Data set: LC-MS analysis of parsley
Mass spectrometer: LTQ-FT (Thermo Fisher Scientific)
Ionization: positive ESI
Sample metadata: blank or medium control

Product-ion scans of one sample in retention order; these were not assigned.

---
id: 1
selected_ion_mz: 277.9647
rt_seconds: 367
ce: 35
m_z: [175.207, 177.128, 202.851, 209.194, 217.207, 231.220, 232.020, 235.195, 236.164, 236.949, 250.009, 259.290, 260.075]
intensity: [30, 48, 39, 35, 43, 35, 96, 999, 259, 923, 111, 124, 106]

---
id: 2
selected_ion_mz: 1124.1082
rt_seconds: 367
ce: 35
m_z: [699.918, 768.477, 873.400, 880.043, 991.262, 992.625, 1081.142, 1098.286, 1110.793]
intensity: [818, 148, 112, 873, 608, 677, 84, 507, 999]

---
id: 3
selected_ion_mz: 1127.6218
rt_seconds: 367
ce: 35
m_z: [1060.432, 1081.162]
intensity: [999, 169]

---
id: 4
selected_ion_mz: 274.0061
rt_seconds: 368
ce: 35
m_z: [131.022, 148.995, 156.994, 171.042, 172.830, 199.189, 202.208, 203.153, 215.189, 228.223, 229.889, 232.938, 241.983, 245.275, 246.150, 250.821, 256.110, 256.974]
intensity: [47, 132, 111, 61, 69, 94, 38, 46, 34, 231, 36, 999, 34, 60, 102, 110, 202, 31]

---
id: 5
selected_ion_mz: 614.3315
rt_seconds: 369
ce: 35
m_z: [359.255, 364.950, 488.669, 507.863, 521.997, 523.152, 533.799, 536.556, 540.800, 554.761, 568.005, 572.831, 584.822, 587.047, 590.326, 593.026, 595.944, 597.124]
intensity: [273, 50, 316, 151, 249, 301, 290, 227, 355, 197, 999, 915, 549, 342, 150, 290, 876, 478]

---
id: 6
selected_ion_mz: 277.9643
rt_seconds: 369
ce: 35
m_z: [186.060, 203.019, 206.037, 221.109, 230.973, 233.277, 234.189, 235.207, 237.100, 249.008, 254.776, 258.998, 259.990]
intensity: [51, 44, 33, 82, 48, 54, 59, 999, 580, 36, 33, 105, 320]

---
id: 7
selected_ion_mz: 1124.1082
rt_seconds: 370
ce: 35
m_z: [646.604, 878.169, 880.289, 881.107, 891.206, 991.187, 1079.807, 1096.751, 1124.101]
intensity: [55, 45, 66, 185, 140, 999, 111, 73, 168]

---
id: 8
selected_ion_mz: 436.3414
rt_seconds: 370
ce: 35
m_z: [195.815, 214.965, 390.455, 391.069, 391.812, 392.830, 394.667, 407.779, 417.721, 419.434]
intensity: [74, 48, 356, 999, 45, 46, 238, 44, 92, 83]

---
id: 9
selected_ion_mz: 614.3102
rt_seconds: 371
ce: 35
m_z: [226.244, 244.105, 269.086, 356.300, 425.082, 525.477, 534.654, 567.828, 570.727, 572.963, 577.980, 581.970, 583.180, 585.371, 592.994, 596.187, 596.817, 597.533]
intensity: [138, 596, 254, 478, 292, 481, 257, 510, 474, 942, 549, 339, 646, 212, 100, 999, 132, 283]

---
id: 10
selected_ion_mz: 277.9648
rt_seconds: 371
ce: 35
m_z: [160.983, 174.954, 217.209, 221.254, 231.267, 231.993, 235.178, 236.742, 241.189, 259.122, 260.121]
intensity: [32, 33, 73, 69, 59, 50, 999, 933, 42, 106, 197]

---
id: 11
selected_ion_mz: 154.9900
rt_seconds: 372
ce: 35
m_z: [113.882]
intensity: [999]

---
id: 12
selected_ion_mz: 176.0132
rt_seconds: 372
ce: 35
m_z: [119.158, 130.028, 133.022, 134.972, 147.901, 158.005, 158.812]
intensity: [30, 278, 38, 292, 202, 999, 40]

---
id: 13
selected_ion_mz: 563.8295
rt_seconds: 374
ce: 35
m_z: [232.755, 251.110, 254.942, 313.130, 329.009, 370.215, 425.876, 459.325, 484.163, 503.101, 507.891, 517.697, 518.477, 521.949, 527.864, 533.718, 536.035, 540.949, 545.406, 551.696, 552.726, 556.057]
intensity: [122, 164, 999, 239, 43, 315, 49, 246, 38, 61, 71, 324, 249, 166, 84, 242, 200, 342, 905, 409, 98, 263]

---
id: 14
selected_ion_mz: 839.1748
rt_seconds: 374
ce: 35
m_z: [365.309, 501.138, 703.790, 777.255, 782.064, 783.294, 784.711, 786.636, 796.583, 815.777, 820.615]
intensity: [206, 128, 472, 116, 107, 531, 174, 211, 296, 999, 522]

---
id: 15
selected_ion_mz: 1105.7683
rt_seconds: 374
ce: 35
m_z: [737.472, 1061.779, 1068.876]
intensity: [647, 186, 999]

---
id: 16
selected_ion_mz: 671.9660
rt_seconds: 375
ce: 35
m_z: [419.119, 477.230, 557.743, 567.045, 603.969, 615.559, 623.957, 624.772, 626.019, 630.793, 636.004, 636.896, 640.025, 642.742, 643.966, 647.776, 654.453, 655.595, 662.309]
intensity: [315, 154, 317, 271, 336, 132, 337, 232, 411, 354, 270, 65, 220, 77, 600, 207, 170, 219, 999]

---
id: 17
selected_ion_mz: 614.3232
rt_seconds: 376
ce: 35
m_z: [409.939, 488.084, 530.264, 568.245, 570.025, 571.193, 572.484, 573.086, 573.860, 585.964, 586.907, 589.069, 589.862, 593.739, 596.690]
intensity: [124, 799, 68, 170, 269, 469, 686, 185, 100, 208, 999, 84, 198, 210, 959]

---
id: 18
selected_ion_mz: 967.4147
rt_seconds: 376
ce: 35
m_z: [762.869, 791.942, 850.332, 887.539, 907.772, 924.874, 948.894]
intensity: [268, 362, 248, 188, 482, 408, 999]

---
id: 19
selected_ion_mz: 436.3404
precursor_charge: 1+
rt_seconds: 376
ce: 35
m_z: [148.958, 279.107, 332.315, 364.081, 378.199, 391.186, 394.943, 397.929, 412.885, 418.032, 419.076]
intensity: [79, 32, 82, 94, 50, 999, 290, 34, 64, 152, 54]

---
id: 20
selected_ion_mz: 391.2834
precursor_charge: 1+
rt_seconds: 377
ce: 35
m_z: [148.958, 150.053, 166.953, 168.039, 279.100, 280.106, 305.245, 328.022, 332.898, 344.339, 348.992, 350.704, 369.925, 371.100, 373.909, 374.980, 383.452]
intensity: [999, 390, 145, 66, 146, 68, 55, 62, 64, 48, 57, 91, 41, 81, 175, 49, 48]

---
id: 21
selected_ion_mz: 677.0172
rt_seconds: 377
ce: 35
m_z: [347.085, 533.221, 581.815, 615.890, 623.986, 626.231, 630.770, 632.154, 635.755, 640.572, 647.521, 650.099, 654.150, 658.889, 659.700, 662.546, 666.485, 667.323, 668.392]
intensity: [77, 216, 83, 90, 301, 162, 999, 245, 73, 418, 160, 123, 315, 638, 108, 116, 275, 386, 96]

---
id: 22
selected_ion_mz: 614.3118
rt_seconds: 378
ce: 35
m_z: [304.827, 472.176, 477.957, 524.527, 527.439, 568.676, 569.818, 572.110, 578.312, 582.914, 586.789, 595.781, 600.108]
intensity: [234, 79, 338, 652, 179, 576, 422, 653, 63, 339, 478, 432, 999]

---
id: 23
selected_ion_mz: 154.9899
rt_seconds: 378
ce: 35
m_z: [113.880]
intensity: [999]

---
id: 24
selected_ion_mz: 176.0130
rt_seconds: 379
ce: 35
m_z: [119.092, 130.020, 131.981, 133.067, 133.889, 135.079, 148.034, 148.960, 152.993, 158.069, 159.056]
intensity: [39, 285, 37, 35, 49, 450, 215, 54, 98, 999, 119]

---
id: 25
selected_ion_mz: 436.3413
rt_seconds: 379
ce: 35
m_z: [278.982, 390.989, 391.752, 394.950, 417.770, 418.982]
intensity: [64, 999, 44, 74, 52, 84]

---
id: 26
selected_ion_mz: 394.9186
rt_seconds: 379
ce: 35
m_z: [140.907, 172.792, 187.224, 241.155, 265.091, 282.219, 291.139, 293.103, 302.354, 335.254, 339.213, 348.195, 349.066, 353.861, 359.392, 371.794, 374.202, 376.442, 377.174, 378.008, 380.261, 392.785]
intensity: [88, 64, 298, 175, 100, 262, 59, 74, 59, 89, 240, 209, 623, 999, 70, 85, 196, 481, 122, 73, 274, 227]

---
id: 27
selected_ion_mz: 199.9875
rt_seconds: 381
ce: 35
m_z: [158.854]
intensity: [999]

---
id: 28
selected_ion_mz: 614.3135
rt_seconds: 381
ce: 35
m_z: [247.032, 382.093, 384.694, 479.373, 513.881, 542.964, 554.831, 567.613, 569.341, 569.962, 572.850, 575.922, 585.831, 589.520, 593.120, 596.052, 597.573, 599.121, 600.014, 610.844]
intensity: [55, 67, 59, 133, 86, 95, 50, 45, 75, 127, 94, 94, 74, 93, 52, 999, 74, 139, 188, 45]

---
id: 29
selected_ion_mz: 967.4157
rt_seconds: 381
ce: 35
m_z: [903.250, 909.309, 929.294, 948.357, 950.046, 957.897]
intensity: [292, 204, 288, 999, 383, 281]

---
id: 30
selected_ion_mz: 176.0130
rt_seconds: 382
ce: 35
m_z: [129.974, 132.827, 134.050, 134.998, 136.897, 147.967, 152.994, 155.860, 157.917, 159.035]
intensity: [227, 33, 90, 439, 35, 219, 50, 39, 999, 34]

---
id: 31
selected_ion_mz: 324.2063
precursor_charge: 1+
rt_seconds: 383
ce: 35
m_z: [212.016, 268.182]
intensity: [31, 999]

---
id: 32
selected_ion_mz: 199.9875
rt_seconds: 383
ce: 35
m_z: [158.852]
intensity: [999]

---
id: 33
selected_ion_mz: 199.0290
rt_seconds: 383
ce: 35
m_z: [67.020, 69.040, 78.921, 80.999, 82.947, 93.001, 94.999, 97.016, 100.105, 107.022, 111.140, 114.142, 121.088, 125.096, 128.090, 156.138, 157.902, 163.061, 180.162, 181.074]
intensity: [33, 95, 40, 103, 166, 93, 98, 179, 78, 117, 122, 60, 91, 44, 57, 33, 999, 35, 43, 44]

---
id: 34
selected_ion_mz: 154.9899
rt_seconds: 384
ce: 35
m_z: [113.880]
intensity: [999]

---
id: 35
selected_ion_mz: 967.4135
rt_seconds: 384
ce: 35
m_z: [637.178, 899.051, 920.980, 939.129, 946.878, 948.738, 950.188]
intensity: [180, 999, 416, 230, 404, 334, 328]

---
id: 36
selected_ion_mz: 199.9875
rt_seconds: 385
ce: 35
m_z: [158.869]
intensity: [999]

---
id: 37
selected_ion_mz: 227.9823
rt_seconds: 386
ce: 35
m_z: [186.881]
intensity: [999]

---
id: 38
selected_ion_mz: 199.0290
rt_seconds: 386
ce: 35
m_z: [66.902, 68.930, 78.971, 81.059, 83.012, 84.063, 86.033, 92.940, 95.078, 97.054, 98.012, 100.101, 106.995, 111.017, 113.995, 121.063, 125.002, 128.062, 139.089, 158.039, 163.180, 181.066]
intensity: [33, 71, 58, 99, 202, 34, 34, 79, 102, 165, 35, 62, 114, 155, 49, 104, 51, 56, 33, 999, 36, 58]

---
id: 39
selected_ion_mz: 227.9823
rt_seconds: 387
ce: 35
m_z: [186.907]
intensity: [999]

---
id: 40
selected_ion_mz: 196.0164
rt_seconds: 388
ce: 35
m_z: [110.009, 133.041, 137.991, 139.039, 151.940, 154.956, 167.793, 178.049]
intensity: [41, 49, 627, 94, 97, 999, 31, 86]

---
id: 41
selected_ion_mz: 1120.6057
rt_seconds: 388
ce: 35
m_z: [778.225, 878.270, 890.451, 988.989, 990.569, 1018.585, 1045.055, 1085.061, 1097.609, 1101.178]
intensity: [328, 796, 999, 540, 909, 233, 766, 480, 592, 218]

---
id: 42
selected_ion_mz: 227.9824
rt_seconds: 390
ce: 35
m_z: [186.887]
intensity: [999]

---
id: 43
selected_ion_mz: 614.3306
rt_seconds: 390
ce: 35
m_z: [287.118, 294.150, 415.001, 457.088, 530.169, 553.529, 568.374, 586.625, 589.560, 593.310, 595.897, 596.890, 611.212]
intensity: [163, 178, 125, 169, 427, 103, 286, 63, 649, 522, 999, 462, 123]

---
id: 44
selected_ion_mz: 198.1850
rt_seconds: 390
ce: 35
m_z: [68.960, 72.091, 79.023, 81.051, 82.948, 86.024, 92.946, 95.104, 97.119, 100.083, 107.017, 110.990, 114.007, 120.996, 125.000, 128.074, 135.063, 139.062, 142.136, 156.858, 180.061, 181.099]
intensity: [294, 78, 140, 221, 571, 90, 226, 279, 475, 149, 296, 158, 115, 214, 148, 184, 70, 66, 67, 999, 331, 66]

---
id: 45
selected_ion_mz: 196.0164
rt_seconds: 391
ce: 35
m_z: [88.940, 109.985, 133.091, 133.964, 138.080, 139.098, 152.032, 154.933, 168.099, 169.853, 172.826, 177.156, 178.068]
intensity: [99, 31, 92, 30, 699, 63, 59, 999, 35, 34, 40, 68, 83]

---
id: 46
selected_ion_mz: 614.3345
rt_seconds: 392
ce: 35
m_z: [359.234, 391.219, 408.773, 537.872, 540.672, 542.160, 548.790, 553.397, 567.204, 568.975, 572.632, 577.040, 577.966, 586.414, 594.349, 596.553, 607.964, 611.163]
intensity: [298, 637, 217, 119, 361, 364, 295, 602, 119, 224, 999, 348, 181, 284, 233, 313, 162, 140]

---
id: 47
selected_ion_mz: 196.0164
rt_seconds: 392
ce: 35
m_z: [89.008, 138.046, 139.099, 152.036, 154.946, 177.003, 178.136]
intensity: [45, 746, 108, 84, 999, 61, 74]

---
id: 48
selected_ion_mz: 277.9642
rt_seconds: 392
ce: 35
m_z: [235.221, 236.287, 236.918, 254.793, 260.061]
intensity: [999, 169, 541, 91, 98]

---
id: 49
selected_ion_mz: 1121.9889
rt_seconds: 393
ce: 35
m_z: [433.941, 666.213, 667.145, 766.020, 777.984, 790.508, 878.259, 890.310, 891.313, 990.166, 991.162]
intensity: [42, 85, 36, 49, 110, 89, 311, 239, 62, 999, 149]

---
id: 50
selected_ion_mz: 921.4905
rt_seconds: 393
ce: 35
m_z: [565.940, 567.110, 678.305, 679.422, 770.169, 790.016, 875.304, 876.450, 878.656, 885.601, 898.155, 903.837, 904.829, 907.514]
intensity: [59, 177, 182, 202, 70, 999, 421, 445, 53, 235, 575, 968, 221, 162]

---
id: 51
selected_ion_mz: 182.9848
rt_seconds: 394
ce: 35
m_z: [141.865]
intensity: [999]

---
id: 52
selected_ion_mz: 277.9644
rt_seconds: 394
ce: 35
m_z: [133.077, 177.217, 219.217, 221.115, 231.238, 231.978, 235.165, 236.964, 254.898, 259.275, 260.085]
intensity: [32, 47, 62, 39, 51, 32, 999, 613, 47, 101, 120]

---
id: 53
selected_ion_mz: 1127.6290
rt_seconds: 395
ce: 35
m_z: [814.600, 895.936, 981.516, 1117.159]
intensity: [888, 999, 940, 681]

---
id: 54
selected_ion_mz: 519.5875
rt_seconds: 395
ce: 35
m_z: [247.988, 281.245, 283.164, 323.050, 389.849, 419.168, 431.000, 445.376, 473.517, 475.446, 477.402, 478.061, 483.751, 491.255, 493.744, 496.024, 497.367, 500.949, 502.284]
intensity: [149, 36, 65, 42, 54, 71, 75, 90, 658, 205, 268, 140, 46, 93, 131, 109, 171, 999, 375]

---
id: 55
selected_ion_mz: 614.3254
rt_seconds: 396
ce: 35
m_z: [279.226, 289.268, 324.153, 512.794, 540.873, 541.942, 558.791, 567.745, 568.619, 572.852, 575.968, 585.433, 591.645, 593.884, 595.896, 596.569, 605.634]
intensity: [47, 94, 40, 180, 146, 156, 139, 142, 160, 139, 220, 79, 303, 414, 999, 230, 110]

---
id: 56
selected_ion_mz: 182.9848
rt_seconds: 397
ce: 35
m_z: [141.859]
intensity: [999]

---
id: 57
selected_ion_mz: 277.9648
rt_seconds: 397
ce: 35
m_z: [231.162, 231.931, 235.209, 236.229, 237.012, 249.917, 255.169, 259.961]
intensity: [52, 93, 999, 327, 537, 75, 33, 272]

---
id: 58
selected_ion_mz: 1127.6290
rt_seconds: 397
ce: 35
m_z: [895.828, 1109.529]
intensity: [535, 999]

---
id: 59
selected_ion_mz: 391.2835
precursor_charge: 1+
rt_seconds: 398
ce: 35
m_z: [148.941, 149.881, 164.894, 166.864, 168.046, 260.947, 280.224, 288.281, 302.918, 320.194, 347.099, 348.263, 349.196, 350.811, 353.977, 364.737, 371.443, 373.435, 374.257, 375.403]
intensity: [999, 309, 37, 105, 80, 46, 39, 166, 50, 43, 54, 47, 138, 94, 34, 93, 34, 101, 342, 69]

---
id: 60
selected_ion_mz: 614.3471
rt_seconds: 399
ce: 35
m_z: [251.297, 256.042, 288.293, 405.960, 436.837, 439.533, 468.037, 568.003, 568.803, 572.139, 582.077, 584.786, 586.961, 593.845, 595.275, 605.275]
intensity: [360, 130, 381, 142, 734, 205, 99, 999, 516, 205, 258, 88, 537, 544, 238, 514]

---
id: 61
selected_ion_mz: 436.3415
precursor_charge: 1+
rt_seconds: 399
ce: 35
m_z: [149.134, 195.015, 347.918, 391.229, 394.873, 395.922, 416.018, 417.929, 418.974, 422.326, 427.366]
intensity: [60, 44, 36, 999, 103, 36, 34, 123, 109, 46, 43]

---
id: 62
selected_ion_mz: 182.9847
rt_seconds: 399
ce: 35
m_z: [141.884]
intensity: [999]

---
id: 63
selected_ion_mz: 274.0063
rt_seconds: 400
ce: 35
m_z: [81.097, 98.860, 145.078, 156.895, 171.136, 173.108, 174.210, 185.987, 201.158, 210.105, 228.218, 231.161, 232.127, 233.002, 246.273, 246.986, 250.760, 254.924, 256.105, 257.248, 261.085, 264.719]
intensity: [75, 44, 53, 60, 44, 105, 72, 39, 70, 92, 86, 131, 41, 999, 329, 155, 90, 215, 947, 57, 50, 155]
